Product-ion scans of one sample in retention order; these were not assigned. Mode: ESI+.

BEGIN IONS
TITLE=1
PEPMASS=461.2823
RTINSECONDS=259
87.0478 8
89.0633 84
90.0664 5
102.0717 6
124.0854 5
131.0748 6
133.0908 100
134.0943 10
144.0822 21
166.0953 11
177.1188 57
178.1227 6
221.1462 15
435.2378 5
END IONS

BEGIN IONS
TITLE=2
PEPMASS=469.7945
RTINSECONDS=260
89.0633 83
133.0909 100
144.0827 36
166.0963 15
177.1186 60
196.0928 15
218.1067 15
221.1461 18
233.0773 24
240.1218 13
251.0897 16
277.1058 22
344.1857 50
447.2511 22
END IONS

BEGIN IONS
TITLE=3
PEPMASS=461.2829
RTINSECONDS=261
87.0480 7
89.0636 98
102.0717 7
124.0854 7
131.0749 6
133.0911 100
134.0947 6
144.0824 15
166.0965 7
177.1185 50
178.1228 6
199.1018 5
221.1463 10
391.2071 6
END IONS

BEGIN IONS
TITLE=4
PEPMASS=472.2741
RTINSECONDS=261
89.0632 3
133.0906 3
144.0843 1
166.0968 1
177.1192 2
233.0776 1
345.1898 1
353.2606 2
354.2655 1
447.2521 1
469.2648 6
469.7670 5
470.2684 1
472.2742 100
END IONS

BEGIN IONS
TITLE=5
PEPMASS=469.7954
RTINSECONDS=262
89.0636 47
103.0430 14
133.0907 50
144.0821 17
177.1192 22
285.1707 10
343.1779 24
344.1856 100
345.1893 23
353.2609 22
354.2641 11
371.2732 10
447.2533 9
468.2686 11
END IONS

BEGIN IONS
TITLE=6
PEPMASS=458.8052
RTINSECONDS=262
73.0318 12
87.0479 14
89.0633 95
102.0714 18
103.0438 11
124.0858 11
131.0752 6
133.0911 100
134.0932 8
144.0824 19
177.1193 58
221.1482 13
435.2359 6
457.2482 11
END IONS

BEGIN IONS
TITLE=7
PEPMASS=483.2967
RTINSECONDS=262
87.0477 5
89.0635 80
102.0714 5
131.0752 5
133.0910 100
134.0943 7
144.0823 23
166.0961 9
177.1189 54
178.1219 5
221.1466 14
331.1853 5
375.2133 5
479.2657 5
END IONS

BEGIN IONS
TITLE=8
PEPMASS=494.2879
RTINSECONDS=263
89.0635 2
133.0910 3
144.0822 1
166.0963 1
177.1191 2
221.1469 1
277.1068 1
491.2787 5
491.7813 4
492.2815 2
494.2879 100
END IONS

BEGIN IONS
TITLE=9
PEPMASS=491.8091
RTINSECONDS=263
89.0636 85
133.0910 100
144.0825 35
166.0957 20
177.1189 71
218.1077 11
221.1470 18
233.0777 16
240.1210 12
251.0901 10
262.1353 9
277.1075 19
469.2652 21
469.7678 11
END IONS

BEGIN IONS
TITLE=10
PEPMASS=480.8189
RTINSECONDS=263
87.0480 7
89.0634 92
102.0713 7
124.0856 7
131.0753 7
133.0910 100
134.0943 5
144.0822 20
166.0961 8
177.1190 57
221.1467 13
287.1563 6
375.2149 5
479.2631 12
END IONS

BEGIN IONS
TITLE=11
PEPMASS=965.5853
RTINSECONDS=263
89.0635 1
133.0909 1
965.5854 100
END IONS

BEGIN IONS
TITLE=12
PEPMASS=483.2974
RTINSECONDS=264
73.0322 5
87.0477 8
89.0636 100
90.0671 6
102.0720 7
131.0758 5
133.0913 97
134.0944 9
144.0826 20
166.0956 9
177.1191 51
178.1215 6
221.1473 14
479.2657 6
END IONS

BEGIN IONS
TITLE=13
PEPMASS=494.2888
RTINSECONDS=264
89.0635 3
133.0909 4
144.0825 1
177.1192 2
221.1467 1
233.0799 1
277.1082 1
491.2798 5
491.7813 3
492.2827 1
494.2886 100
END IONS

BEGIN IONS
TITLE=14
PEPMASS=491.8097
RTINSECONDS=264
87.0470 11
89.0636 67
102.0710 9
103.0431 17
124.0848 11
133.0911 100
144.0822 26
166.0953 18
177.1186 54
218.1092 9
221.1460 11
233.0784 10
240.1219 9
277.1078 10
END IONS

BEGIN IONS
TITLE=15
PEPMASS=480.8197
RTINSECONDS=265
80.0594 5
87.0486 7
89.0634 89
102.0719 8
103.0434 9
124.0858 7
131.0756 6
133.0913 100
144.0824 23
166.0959 6
177.1189 43
221.1461 7
419.2410 5
479.2670 11
END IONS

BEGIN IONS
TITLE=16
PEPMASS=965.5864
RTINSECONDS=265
133.0941 1
177.1168 1
180.1119 1
965.5865 100
END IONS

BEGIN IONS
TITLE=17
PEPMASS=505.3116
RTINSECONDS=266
87.0479 7
89.0637 84
102.0719 6
124.0858 5
131.0750 5
133.0912 100
134.0952 7
144.0826 25
166.0963 10
177.1192 55
178.1228 7
221.1470 14
331.1858 5
435.2365 5
END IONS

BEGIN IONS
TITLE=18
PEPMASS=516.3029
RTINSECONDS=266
89.0635 2
133.0911 3
144.0830 1
166.0968 1
177.1192 2
513.2942 4
513.7963 3
514.2972 1
516.3031 100
END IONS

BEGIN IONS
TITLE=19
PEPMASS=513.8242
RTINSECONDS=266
89.0637 77
133.0915 100
134.0948 10
144.0830 36
166.0967 21
177.1192 61
188.1111 9
196.0934 8
218.1080 9
221.1475 20
233.0781 9
251.0903 7
277.1064 12
491.2815 11
END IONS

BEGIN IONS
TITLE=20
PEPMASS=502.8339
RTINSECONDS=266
87.0479 9
89.0636 87
102.0718 9
124.0859 5
131.0755 6
133.0915 100
134.0944 6
144.0826 18
166.0969 7
177.1192 47
221.1472 14
435.2377 4
479.2645 5
501.2795 7
END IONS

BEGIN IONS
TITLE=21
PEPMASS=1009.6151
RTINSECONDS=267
133.0911 1
177.1202 1
1005.6625 1
1009.6144 100
END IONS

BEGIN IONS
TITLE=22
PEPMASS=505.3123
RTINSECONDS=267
80.0579 5
87.0481 10
89.0638 93
102.0721 9
124.0860 4
131.0752 7
133.0913 100
134.0960 7
144.0825 21
166.0967 7
177.1196 49
178.1226 5
221.1468 11
331.1865 4
END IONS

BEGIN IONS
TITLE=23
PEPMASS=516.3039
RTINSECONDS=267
73.0322 1
80.0580 1
87.0482 1
89.0640 8
102.0718 2
124.0858 2
133.0914 12
144.0825 1
155.1063 1
177.1190 5
513.2947 3
513.7968 3
514.2978 1
516.3038 100
END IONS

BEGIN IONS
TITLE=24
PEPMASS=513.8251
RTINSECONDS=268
73.0321 13
80.0583 14
87.0483 13
89.0638 82
102.0721 28
103.0427 5
124.0858 21
131.0762 7
133.0912 100
144.0823 7
146.0995 8
155.1050 6
177.1193 35
221.1475 6
END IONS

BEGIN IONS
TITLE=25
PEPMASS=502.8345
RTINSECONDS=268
87.0469 7
89.0637 86
102.0718 10
103.0439 11
124.0866 7
131.0750 9
133.0915 100
134.0966 5
144.0829 18
166.0957 10
177.1195 48
221.1479 10
369.2589 6
501.2817 11
END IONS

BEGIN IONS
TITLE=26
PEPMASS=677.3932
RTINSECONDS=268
87.0481 6
89.0636 24
111.0483 4
133.0914 38
134.0950 4
137.0649 6
155.0771 5
177.1195 12
243.1324 3
331.1885 4
674.3828 12
674.8837 9
675.3844 5
677.3905 100
END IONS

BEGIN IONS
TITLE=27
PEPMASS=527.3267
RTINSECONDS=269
87.0479 7
89.0639 79
90.0676 4
102.0721 5
124.0858 5
131.0759 5
133.0915 100
134.0948 7
144.0831 26
166.0969 13
177.1196 51
178.1233 6
221.1477 14
525.3065 5
END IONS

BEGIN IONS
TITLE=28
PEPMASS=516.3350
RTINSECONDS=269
73.0321 18
80.0583 17
87.0481 13
89.0639 88
90.0674 5
102.0722 32
111.0783 4
124.0858 27
133.0917 100
134.0958 6
146.0997 9
155.1057 9
177.1195 29
513.2961 5
END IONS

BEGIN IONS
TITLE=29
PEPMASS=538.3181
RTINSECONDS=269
89.0639 2
133.0918 2
144.0828 1
166.0966 1
177.1196 2
535.3089 3
535.8113 2
536.3124 1
538.3182 100
END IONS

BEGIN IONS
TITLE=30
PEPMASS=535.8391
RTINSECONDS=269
87.0480 9
89.0640 74
133.0914 100
134.0952 6
144.0830 37
166.0970 21
177.1198 55
178.1233 7
188.1116 7
221.1476 17
233.0784 7
240.1226 7
277.1090 8
513.2945 7
END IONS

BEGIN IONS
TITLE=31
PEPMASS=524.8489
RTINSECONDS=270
87.0479 7
89.0637 80
102.0724 9
124.0861 9
131.0758 6
133.0916 100
134.0953 4
144.0834 23
166.0970 11
177.1196 55
221.1469 12
287.1585 4
479.2658 5
523.2948 13
END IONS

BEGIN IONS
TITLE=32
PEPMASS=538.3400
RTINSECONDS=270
73.0321 13
80.0580 11
87.0480 11
89.0639 71
102.0723 27
124.0860 25
131.0760 6
133.0916 100
134.0952 7
146.0997 10
155.1056 10
177.1197 35
535.3094 8
535.8105 5
END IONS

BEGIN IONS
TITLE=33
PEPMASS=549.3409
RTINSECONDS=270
87.0483 5
89.0639 66
102.0721 5
124.0862 5
131.0758 5
133.0916 100
134.0958 8
144.0830 35
166.0972 18
177.1198 58
178.1231 6
188.1107 6
221.1482 16
END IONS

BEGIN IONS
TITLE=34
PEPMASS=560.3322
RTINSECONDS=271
89.0639 2
133.0918 2
144.0832 1
166.0975 1
177.1197 1
557.3240 3
557.8259 2
558.3267 1
560.3326 100
END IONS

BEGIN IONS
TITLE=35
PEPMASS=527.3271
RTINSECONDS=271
73.0314 6
87.0473 5
89.0640 73
102.0726 10
124.0866 6
133.0914 100
134.0950 7
144.0828 24
166.0959 13
177.1200 49
178.1236 8
221.1496 12
287.1584 7
525.3041 12
END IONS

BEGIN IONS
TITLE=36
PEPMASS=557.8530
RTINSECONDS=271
87.0487 6
89.0639 70
131.0756 6
133.0915 100
134.0958 6
144.0829 47
166.0972 27
177.1199 65
188.1113 12
210.1253 6
221.1478 20
240.1234 6
277.1082 5
535.3134 8
END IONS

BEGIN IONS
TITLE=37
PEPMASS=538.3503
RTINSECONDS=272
73.0318 15
80.0582 14
87.0483 13
89.0641 87
90.0678 5
102.0725 27
111.0788 4
124.0859 23
131.0753 5
133.0919 100
134.0954 6
146.1006 8
155.1057 7
177.1199 28
END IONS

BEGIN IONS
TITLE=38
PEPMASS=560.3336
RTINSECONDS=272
87.0481 1
89.0641 7
102.0727 2
124.0863 2
133.0923 10
144.0831 1
155.1061 1
166.0972 1
177.1201 4
221.1478 1
557.3246 3
557.8256 2
558.3265 1
560.3334 100
END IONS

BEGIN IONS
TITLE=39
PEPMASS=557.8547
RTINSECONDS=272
73.0323 9
80.0586 11
87.0485 10
89.0642 68
102.0722 24
124.0861 22
133.0919 100
134.0951 5
144.0838 8
146.0999 9
155.1059 11
166.0978 5
177.1199 38
221.1474 7
END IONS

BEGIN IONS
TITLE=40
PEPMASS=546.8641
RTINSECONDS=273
87.0487 8
89.0641 70
102.0729 12
103.0441 10
124.0862 9
131.0764 5
133.0918 100
134.0964 5
144.0836 24
155.1063 6
166.0966 9
177.1201 49
221.1476 14
545.3068 9
END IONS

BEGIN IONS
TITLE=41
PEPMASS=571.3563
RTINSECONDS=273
87.0483 7
89.0642 78
102.0726 6
124.0862 6
131.0762 5
133.0921 100
134.0954 7
144.0833 35
166.0972 19
177.1202 57
178.1240 5
188.1112 7
221.1483 15
287.1591 4
END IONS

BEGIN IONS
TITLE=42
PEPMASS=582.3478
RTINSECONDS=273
89.0643 2
133.0919 3
144.0835 1
166.0976 1
177.1202 1
221.1490 1
579.3393 3
579.8408 2
580.3415 1
582.3480 100
END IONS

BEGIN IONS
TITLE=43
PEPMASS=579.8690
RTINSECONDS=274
89.0641 72
131.0757 5
133.0920 100
134.0955 6
144.0833 44
166.0975 29
177.1201 59
178.1242 6
188.1111 13
210.1261 6
221.1483 17
265.1765 5
479.2645 5
557.3267 5
END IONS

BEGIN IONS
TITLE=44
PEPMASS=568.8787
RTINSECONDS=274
87.0485 7
89.0641 77
102.0726 6
124.0868 8
131.0766 7
133.0920 100
134.0957 5
144.0835 27
155.1062 5
166.0973 14
177.1201 55
188.1114 4
221.1480 14
567.3248 16
END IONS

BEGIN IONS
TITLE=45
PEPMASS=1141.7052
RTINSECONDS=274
89.0648 1
133.0921 2
177.1194 1
1137.7556 1
1138.7544 1
1141.7035 100
END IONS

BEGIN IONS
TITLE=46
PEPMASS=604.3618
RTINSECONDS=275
89.0641 2
133.0920 3
144.0836 1
166.0974 1
177.1206 2
188.1118 1
221.1483 1
601.3528 3
601.8546 2
602.3561 1
604.3621 100
END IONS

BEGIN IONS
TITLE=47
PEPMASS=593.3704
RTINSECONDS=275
87.0490 4
89.0642 42
133.0921 68
134.0954 5
144.0835 27
166.0974 15
177.1205 38
188.1113 7
221.1484 11
343.1810 100
344.1843 23
466.2546 10
467.2609 9
591.3433 20
END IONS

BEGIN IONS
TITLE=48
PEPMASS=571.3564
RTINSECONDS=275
87.0488 11
89.0643 76
102.0726 8
124.0861 12
131.0761 8
133.0920 100
134.0949 11
144.0835 40
166.0974 25
177.1209 64
178.1234 6
188.1116 7
221.1475 24
569.3400 10
END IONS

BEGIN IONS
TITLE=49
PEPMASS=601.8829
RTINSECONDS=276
87.0492 5
89.0643 65
124.0861 5
133.0919 100
134.0957 8
144.0835 52
166.0976 34
177.1203 58
178.1240 8
188.1115 16
210.1245 6
221.1485 21
265.1772 6
567.3225 5
END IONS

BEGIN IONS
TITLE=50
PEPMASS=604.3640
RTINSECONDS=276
89.0644 4
102.0725 1
124.0865 1
133.0925 6
144.0840 2
166.0983 1
177.1208 3
188.1110 1
221.1492 1
601.3550 3
601.8566 2
602.3573 1
604.3638 100
END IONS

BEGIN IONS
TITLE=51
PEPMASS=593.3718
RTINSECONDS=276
89.0645 6
133.0925 10
177.1208 5
343.1818 100
344.1852 22
466.2561 9
467.2621 8
591.3452 15
END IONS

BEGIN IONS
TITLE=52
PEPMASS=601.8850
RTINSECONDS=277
73.0325 7
80.0590 9
87.0487 10
89.0645 64
102.0725 20
124.0868 25
131.0766 6
133.0925 100
134.0959 5
144.0837 10
146.1010 9
155.1062 12
177.1206 40
221.1486 8
END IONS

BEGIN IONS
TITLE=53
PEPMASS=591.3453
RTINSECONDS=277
343.1816 100
344.1866 36
345.1900 5
466.2556 8
467.2619 7
468.2693 7
591.3450 13
END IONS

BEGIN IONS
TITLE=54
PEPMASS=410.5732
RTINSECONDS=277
73.0321 21
80.0593 10
89.0642 100
102.0727 20
124.0867 11
133.0923 87
146.1004 13
177.1206 37
277.1107 10
305.1721 10
349.2007 19
393.2276 20
408.2920 18
408.9036 9
END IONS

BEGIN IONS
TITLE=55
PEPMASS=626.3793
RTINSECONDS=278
89.0645 2
133.0928 3
144.0842 2
166.0981 1
177.1212 2
221.1485 1
623.0615 1
623.3698 3
623.8713 2
624.3738 1
626.3792 100
END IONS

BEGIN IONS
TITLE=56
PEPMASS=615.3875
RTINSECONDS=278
87.0488 7
89.0645 65
102.0726 6
131.0768 7
133.0925 100
134.0960 7
144.0840 34
166.0979 20
177.1211 52
188.1119 8
221.1496 17
365.1653 8
490.2547 6
491.2607 7
END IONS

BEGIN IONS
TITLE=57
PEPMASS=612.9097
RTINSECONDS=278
87.0487 7
89.0646 66
124.0870 6
133.0926 100
144.0841 33
166.0981 17
177.1209 55
188.1124 7
221.1492 14
365.1647 10
366.1726 6
490.2561 9
491.2606 8
611.3553 18
END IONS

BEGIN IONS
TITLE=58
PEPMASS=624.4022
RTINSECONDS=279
87.0488 6
89.0646 45
102.0728 15
124.0871 18
133.0926 88
134.0960 5
144.0843 12
146.1013 10
155.1066 10
166.0982 8
177.1210 41
221.1493 8
540.0338 12
622.0591 100
END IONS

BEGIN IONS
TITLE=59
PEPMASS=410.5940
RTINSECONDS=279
73.0340 25
87.0504 15
89.0648 100
102.0730 36
124.0862 14
133.0927 83
146.1008 13
177.1202 50
179.1160 12
221.1465 12
277.1151 13
349.1996 20
393.2270 24
408.2931 33
END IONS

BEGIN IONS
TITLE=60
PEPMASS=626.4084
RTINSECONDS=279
73.0326 9
80.0593 11
87.0488 11
89.0646 68
102.0729 26
124.0869 26
131.0767 5
133.0927 100
134.0961 7
146.1010 9
155.1065 12
177.1208 32
221.1485 6
623.0621 6
END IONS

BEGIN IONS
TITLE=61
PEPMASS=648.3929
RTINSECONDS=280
89.0646 2
133.0925 3
144.0839 2
166.0983 1
177.1208 2
188.1124 1
221.1494 1
645.3835 3
645.8876 1
646.3881 1
648.3931 100
END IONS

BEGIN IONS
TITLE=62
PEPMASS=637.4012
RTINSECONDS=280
87.0486 7
89.0646 66
102.0731 7
124.0866 7
133.0925 100
134.0957 8
144.0840 43
166.0981 23
175.1040 6
177.1207 59
178.1247 6
188.1123 11
221.1495 18
634.3677 6
END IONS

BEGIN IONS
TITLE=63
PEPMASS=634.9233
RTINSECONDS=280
87.0489 7
89.0645 67
102.0725 7
124.0864 8
131.0770 7
133.0926 100
134.0956 6
144.0838 30
155.1066 6
166.0983 17
177.1209 52
188.1123 7
221.1497 17
633.3680 18
END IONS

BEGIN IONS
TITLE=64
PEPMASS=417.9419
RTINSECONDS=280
73.0328 42
80.0592 20
87.0483 21
89.0643 100
102.0727 25
111.0824 4
117.0971 6
124.0866 17
131.0772 5
133.0925 81
134.0955 8
155.1068 5
177.1207 21
233.0791 4
END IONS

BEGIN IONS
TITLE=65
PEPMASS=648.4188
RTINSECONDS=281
73.0328 8
80.0591 10
87.0487 11
89.0645 64
102.0730 24
124.0869 24
131.0766 7
133.0927 100
134.0959 6
146.1011 12
155.1068 13
177.1210 40
221.1485 9
645.3832 6
END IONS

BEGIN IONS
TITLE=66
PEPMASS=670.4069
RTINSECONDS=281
89.0648 2
133.0925 4
144.0843 2
166.0982 2
177.1211 2
188.1119 1
221.1499 1
667.3987 3
667.9009 2
668.4008 1
670.4070 100
END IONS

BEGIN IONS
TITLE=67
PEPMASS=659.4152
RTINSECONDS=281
87.0489 7
89.0645 64
102.0728 6
124.0866 7
133.0926 100
134.0954 7
144.0838 37
166.0982 25
177.1210 60
188.1122 11
221.1494 17
655.8850 6
656.3818 8
657.3931 7
END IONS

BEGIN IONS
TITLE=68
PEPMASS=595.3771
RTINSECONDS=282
343.1823 46
344.1893 100
345.1963 57
346.2006 11
468.2716 19
469.2780 15
470.2875 63
471.2912 20
593.3613 31
595.3770 43
END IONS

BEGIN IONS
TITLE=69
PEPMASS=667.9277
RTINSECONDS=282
87.0491 5
89.0644 51
124.0877 6
133.0924 100
134.0961 6
144.0843 42
155.1070 6
166.0982 27
177.1207 61
178.1246 7
188.1124 21
210.1248 7
221.1502 20
265.1774 5
END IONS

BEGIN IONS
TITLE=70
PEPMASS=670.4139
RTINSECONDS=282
87.0491 2
89.0646 14
102.0729 4
124.0869 5
133.0927 23
134.0960 2
144.0836 2
146.1011 2
155.1066 3
166.0979 2
177.1210 10
221.1487 2
667.3979 3
670.4070 100
END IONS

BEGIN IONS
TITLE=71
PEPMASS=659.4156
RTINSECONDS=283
87.0486 6
89.0644 58
124.0870 8
133.0927 100
134.0955 7
144.0841 34
155.1073 6
166.0985 18
177.1209 47
178.1247 5
188.1133 8
221.1487 19
656.3842 7
657.3981 6
END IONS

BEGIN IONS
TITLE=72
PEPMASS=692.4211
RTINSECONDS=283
89.0646 2
133.0926 4
144.0843 2
166.0981 2
177.1209 2
188.1123 1
210.1264 1
221.1502 1
689.4127 3
689.9136 2
690.4150 1
692.4214 100
END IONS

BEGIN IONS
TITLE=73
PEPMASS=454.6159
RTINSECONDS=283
73.0327 22
80.0585 12
87.0486 11
89.0646 100
102.0730 28
124.0872 26
133.0927 98
144.0844 19
146.1010 14
177.1206 47
221.1492 11
349.2000 13
393.2293 17
437.2558 18
END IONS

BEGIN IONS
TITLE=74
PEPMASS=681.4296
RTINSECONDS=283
87.0488 7
89.0646 56
102.0727 7
124.0872 6
133.0925 100
134.0963 6
144.0840 35
155.1067 6
166.0983 26
177.1211 55
188.1123 12
221.1495 18
677.8988 6
678.3972 10
END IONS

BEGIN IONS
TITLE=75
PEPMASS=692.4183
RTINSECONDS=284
89.0640 7
102.0718 2
124.0858 2
133.0918 12
144.0833 2
146.0999 1
155.1058 1
166.0977 2
177.1198 6
188.1112 1
221.1477 2
689.4070 2
689.9099 2
692.4171 100
END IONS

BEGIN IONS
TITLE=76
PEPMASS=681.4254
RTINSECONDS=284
87.0482 8
89.0642 56
124.0856 7
131.0758 7
133.0918 100
134.0953 8
144.0833 36
155.1050 7
166.0966 22
177.1200 61
188.1106 12
221.1486 19
678.3920 11
678.8953 7
END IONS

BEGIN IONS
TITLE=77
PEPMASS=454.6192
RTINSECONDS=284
73.0323 23
80.0585 17
87.0487 14
89.0641 98
102.0725 30
124.0859 25
133.0915 100
144.0810 12
146.1004 12
177.1195 39
349.1979 11
393.2280 12
437.2568 15
452.9299 9
END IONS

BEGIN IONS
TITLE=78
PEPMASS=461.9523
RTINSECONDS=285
73.0324 32
80.0584 23
87.0481 16
89.0640 100
90.0673 4
102.0724 35
111.0779 5
124.0861 27
131.0753 4
133.0918 96
134.0951 7
146.1001 7
177.1198 31
END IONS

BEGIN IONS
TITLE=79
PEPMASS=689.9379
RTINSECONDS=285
80.0584 8
87.0485 10
89.0641 56
102.0722 22
124.0863 22
131.0759 5
133.0918 100
134.0944 6
144.0827 5
146.1001 10
155.1057 14
166.0974 5
177.1197 34
221.1471 8
END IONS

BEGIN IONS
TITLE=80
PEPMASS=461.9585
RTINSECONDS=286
73.0309 38
80.0568 21
87.0462 14
89.0622 100
90.0656 5
102.0702 28
124.0837 21
133.0889 80
134.0918 6
177.1161 25
END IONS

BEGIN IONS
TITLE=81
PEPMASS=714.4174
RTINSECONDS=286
89.0621 8
102.0702 2
124.0838 3
133.0890 17
144.0802 3
146.0972 2
155.1030 2
166.0936 2
177.1162 7
188.1071 1
221.1434 2
711.4080 3
711.9083 2
714.4166 100
END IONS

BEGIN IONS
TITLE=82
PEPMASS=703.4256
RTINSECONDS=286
87.0461 9
89.0621 53
124.0830 8
133.0891 100
134.0930 9
144.0802 36
155.1026 8
166.0939 25
177.1162 58
188.1070 12
221.1441 15
700.3917 15
700.8893 9
701.4037 10
END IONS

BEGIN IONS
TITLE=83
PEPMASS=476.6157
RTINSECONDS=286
73.0307 33
80.0570 18
87.0466 16
89.0621 90
90.0656 5
102.0702 36
111.0761 5
124.0839 25
131.0732 4
133.0891 100
134.0925 8
146.0970 7
177.1161 32
221.1438 5
END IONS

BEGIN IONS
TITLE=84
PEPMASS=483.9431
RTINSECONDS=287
73.0308 20
89.0622 85
102.0701 26
124.0835 24
133.0891 100
144.0800 16
146.0970 11
177.1160 47
393.2189 13
437.2464 14
481.2728 14
481.9355 14
482.2708 11
483.9406 19
END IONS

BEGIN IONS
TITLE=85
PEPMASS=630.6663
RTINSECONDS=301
73.0249 9
80.0504 8
87.0395 10
89.0549 70
102.0619 21
124.0736 24
133.0782 100
144.0684 23
146.0853 13
155.0896 8
166.0802 13
177.1018 50
188.0926 8
221.1250 13
END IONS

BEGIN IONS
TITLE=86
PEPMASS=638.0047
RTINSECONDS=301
73.0248 10
80.0505 11
87.0393 10
89.0549 58
102.0618 27
124.0735 28
131.0625 6
133.0783 100
144.0686 12
146.0853 14
155.0900 11
166.0803 8
177.1018 45
221.1254 9
END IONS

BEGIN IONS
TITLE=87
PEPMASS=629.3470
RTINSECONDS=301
73.0247 8
80.0506 8
87.0394 11
89.0549 65
102.0620 22
124.0735 24
133.0782 100
144.0685 23
146.0855 13
155.0900 9
166.0804 14
177.1019 52
188.0921 8
221.1253 16
END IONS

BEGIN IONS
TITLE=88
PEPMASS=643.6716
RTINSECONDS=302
73.0248 7
80.0504 7
87.0395 11
89.0549 60
102.0619 18
124.0734 21
133.0782 100
144.0684 26
146.0853 13
155.0901 9
166.0802 15
177.1017 55
188.0920 9
221.1252 15
END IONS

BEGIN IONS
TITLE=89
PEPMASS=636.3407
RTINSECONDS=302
73.0247 13
80.0504 13
87.0394 13
89.0548 65
102.0619 31
124.0734 29
131.0626 6
133.0782 100
144.0683 7
146.0852 12
155.0900 12
166.0804 5
177.1016 40
221.1257 8
END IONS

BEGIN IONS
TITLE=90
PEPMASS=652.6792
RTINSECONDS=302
73.0240 12
80.0494 11
87.0383 13
89.0539 65
102.0607 30
124.0720 29
131.0609 6
133.0766 100
144.0669 9
146.0833 14
155.0881 13
166.0782 6
177.0995 43
221.1229 8
END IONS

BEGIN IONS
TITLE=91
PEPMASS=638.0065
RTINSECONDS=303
73.0240 11
80.0492 15
87.0382 12
89.0538 67
102.0606 32
124.0718 32
131.0612 6
133.0764 100
144.0669 8
146.0834 16
155.0880 11
166.0781 7
177.0996 42
221.1221 8
END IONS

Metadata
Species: Homo sapiens
Acquired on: maXis
Study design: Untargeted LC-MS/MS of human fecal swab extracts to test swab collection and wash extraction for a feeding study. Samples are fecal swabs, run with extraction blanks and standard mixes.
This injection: material: feces (swab extract); method: C18 RP-UHPLC, positive ESI, Bruker maXis Impact HD; extract: 90% ethanol, resuspended in 50% methanol
Title: feeding study
